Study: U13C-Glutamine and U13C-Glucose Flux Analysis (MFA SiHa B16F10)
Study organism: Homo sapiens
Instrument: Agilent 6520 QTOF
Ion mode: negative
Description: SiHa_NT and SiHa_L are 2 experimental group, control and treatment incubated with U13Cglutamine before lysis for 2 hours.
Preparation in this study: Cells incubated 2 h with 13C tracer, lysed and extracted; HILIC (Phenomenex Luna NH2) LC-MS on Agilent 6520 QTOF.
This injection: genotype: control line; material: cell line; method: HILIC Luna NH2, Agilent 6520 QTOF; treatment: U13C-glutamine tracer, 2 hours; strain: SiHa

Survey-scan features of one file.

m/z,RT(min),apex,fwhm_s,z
138.936,24.25,3.2e3,287,-
168.963,24.25,1.7e3,71,-
150.941,24.25,1.2e3,16,-
296.881,24.25,1.2e3,28,-
664.781,24.25,1.1e3,90,-
512.803,24.25,1.0e3,7,-
374.854,24.27,2.7e3,318,-
701.798,24.29,1.6e3,257,1
434.827,24.29,1.2e3,11,-
512.797,24.29,1.2e3,31,-
356.852,24.29,1.1e3,20,-
196.993,24.29,1.0e3,22,-
698.760,24.30,1.2e3,49,-
560.806,24.32,3.2e3,280,-
516.798,24.32,1.7e3,10,-
350.857,24.32,1.5e3,34,1
674.788,24.32,1.1e3,16,-
450.779,24.34,1.4e3,16,-
516.848,24.34,1.4e3,10,-
373.866,24.34,1.3e3,27,-
332.881,24.35,2.1e3,55,-
443.870,24.35,1.2e3,53,-
285.094,24.37,1.3e3,16,-
314.879,24.39,2.6e3,25,-
330.898,24.39,1.7e3,12,-
512.797,24.39,1.3e3,6,-
654.758,24.39,1.0e3,30,-
271.881,24.39,1.0e3,106,-
492.806,24.40,1.4e3,9,-
286.911,24.40,1.3e3,74,-
839.744,24.40,1.2e3,182,-
176.976,24.40,1.1e3,14,-
597.817,24.42,1.7e3,26,-
632.791,24.42,1.2e3,23,-
434.836,24.44,1.1e3,8,-
390.818,24.45,1.3e3,7,-
674.791,24.45,1.2e3,14,1
452.824,24.47,2.0e3,52,-
355.855,24.47,1.1e3,74,-
276.927,24.50,1.6e3,56,-
630.787,24.50,1.4e3,11,-
350.912,24.50,1.2e3,16,-
314.881,24.52,2.4e3,23,-
381.906,24.52,1.6e3,64,-
193.055,24.52,1.3e3,88,-
512.804,24.52,1.1e3,7,-
516.819,24.54,1.9e3,15,-
837.746,24.54,1.3e3,243,-
450.791,24.54,1.1e3,7,-
195.034,24.54,1.0e3,9,-
176.928,24.55,2.2e3,33,-
254.957,24.55,1.6e3,51,-
275.105,24.55,1.2e3,41,-
628.745,24.55,9.8e2,52,-
208.934,24.59,1.2e3,50,-
417.872,24.59,1.2e3,37,-
434.975,24.60,1.2e3,19,1
319.890,24.62,1.9e3,7,-
392.849,24.62,1.4e3,27,-
345.015,24.62,1.0e3,37,-
254.906,24.64,2.9e3,154,-
659.790,24.64,1.2e3,90,-
195.937,24.64,9.9e2,11,-
639.783,24.65,2.9e3,285,-
595.800,24.65,2.5e3,75,-
733.769,24.65,1.2e3,47,-
576.821,24.65,1.1e3,145,-
673.766,24.65,1.0e3,11,-
312.985,24.67,2.5e3,168,-
212.912,24.67,1.8e3,47,-
674.785,24.67,1.3e3,7,-
195.904,24.67,1.2e3,12,-
450.781,24.67,1.0e3,13,-
330.899,24.69,1.9e3,10,-
296.881,24.69,1.2e3,12,-
252.923,24.69,1.1e3,11,-
631.792,24.69,1.1e3,39,-
348.858,24.72,1.9e3,146,-
452.819,24.72,1.7e3,15,-
195.032,24.72,1.2e3,34,-
408.827,24.74,2.0e3,134,-
708.779,24.74,1.1e3,9,-
674.794,24.75,1.3e3,11,-
382.904,24.75,1.2e3,44,-
198.956,24.75,1.1e3,14,-
410.826,24.75,1.0e3,11,-
551.814,24.79,2.2e3,110,-
516.811,24.79,2.0e3,7,-
270.932,24.79,1.6e3,12,-
698.759,24.79,1.2e3,29,-
761.766,24.80,2.1e3,261,-
253.023,24.80,1.8e3,10,-
491.804,24.80,1.5e3,13,-
582.811,24.80,1.0e3,118,-
741.760,24.80,1.0e3,45,-
561.814,24.82,1.4e3,17,-
512.797,24.85,1.4e3,64,-
733.765,24.85,1.2e3,9,-
235.922,24.85,1.1e3,37,-
708.772,24.85,1.1e3,31,-
508.810,24.85,1.0e3,73,-
390.816,24.87,1.5e3,27,-
134.973,24.87,1.1e3,135,-
561.812,24.89,1.5e3,23,-
450.782,24.89,1.2e3,8,-
390.825,24.89,1.2e3,10,-
330.895,24.90,1.7e3,24,-
786.759,24.90,1.4e3,193,-
350.912,24.90,1.2e3,22,-
562.826,24.90,1.1e3,23,-
390.860,24.90,1.0e3,20,-
285.047,24.92,1.9e3,102,-
762.765,24.92,1.6e3,150,-
150.940,24.92,1.4e3,44,-
736.771,24.92,1.2e3,12,-
196.993,24.92,1.2e3,30,-
176.933,24.94,2.0e3,6,-
198.954,24.95,1.4e3,51,-
296.879,24.95,1.0e3,10,-
285.097,24.97,1.2e3,38,-
270.931,24.99,1.7e3,13,-
176.928,25.00,2.2e3,15,-
319.888,25.00,2.2e3,134,-
174.058,25.00,2.1e3,76,-
733.769,25.00,1.4e3,59,-
726.788,25.00,1.4e3,98,-
392.846,25.00,1.3e3,11,-
512.790,25.00,1.3e3,14,-
390.962,25.00,1.2e3,44,-
314.886,25.02,2.2e3,8,-
452.821,25.02,1.9e3,24,-
332.879,25.04,1.7e3,9,-
674.794,25.04,1.2e3,11,-
438.883,25.04,1.0e3,48,-
813.746,25.04,1.0e3,164,-
254.955,25.05,1.7e3,65,-
356.847,25.07,1.1e3,40,-
628.742,25.07,1.1e3,38,-
417.869,25.07,1.0e3,12,-
176.931,25.10,2.2e3,5,-
434.968,25.10,1.2e3,18,-
690.761,25.10,1.1e3,83,-
759.769,25.14,2.2e3,247,-
350.914,25.15,1.2e3,14,-
390.964,25.17,1.3e3,41,-
674.784,25.17,1.2e3,17,-
654.758,25.17,1.0e3,14,-
276.929,25.19,1.5e3,8,-
177.037,25.19,1.3e3,10,-
196.993,25.25,1.1e3,25,-
452.825,25.27,1.6e3,19,-
654.748,25.27,1.1e3,13,-
356.851,25.27,1.0e3,55,-
516.812,25.29,1.8e3,26,-
806.987,25.29,1.7e3,90,-
690.766,25.29,1.2e3,14,-
307.080,25.30,1.8e3,90,-
177.038,25.30,1.3e3,65,-
698.757,25.30,1.1e3,11,-
514.946,25.30,1.1e3,154,-
390.813,25.34,1.3e3,27,-
312.836,25.34,1.1e3,25,-
598.824,25.39,1.2e3,7,-
674.793,25.39,1.0e3,7,-
212.911,25.42,1.5e3,21,-
216.912,25.42,1.0e3,17,-
332.883,25.44,2.3e3,40,-
340.895,25.45,1.6e3,41,-
270.930,25.45,1.4e3,12,-
195.032,25.45,1.2e3,32,-
264.006,25.45,1.1e3,8,-
674.782,25.47,1.5e3,4,-
698.749,25.47,1.4e3,6,-
285.096,25.50,1.1e3,27,-
296.882,25.52,1.3e3,54,-
637.786,25.54,2.6e3,265,-
312.985,25.54,2.4e3,59,-
174.058,25.54,1.8e3,63,-
812.747,25.54,1.4e3,239,-
674.788,25.54,1.3e3,23,-
595.794,25.55,2.5e3,58,-
198.952,25.55,9.8e2,21,-
408.824,25.59,2.2e3,8,-
516.808,25.59,2.0e3,8,-
641.780,25.59,1.0e3,11,-
253.022,25.60,2.3e3,26,-
276.925,25.60,1.5e3,27,-
673.773,25.60,1.1e3,57,-
734.769,25.62,2.8e3,255,-
392.850,25.62,2.0e3,126,-
196.995,25.62,1.1e3,12,-
716.759,25.64,1.7e3,170,-
551.814,25.65,2.1e3,86,-
538.804,25.65,1.6e3,209,-
276.927,25.67,1.6e3,24,-
390.815,25.67,1.3e3,22,-
177.037,25.67,1.2e3,10,-
562.820,25.67,1.1e3,22,-
308.076,25.67,1.1e3,26,-
735.769,25.69,1.7e3,262,-
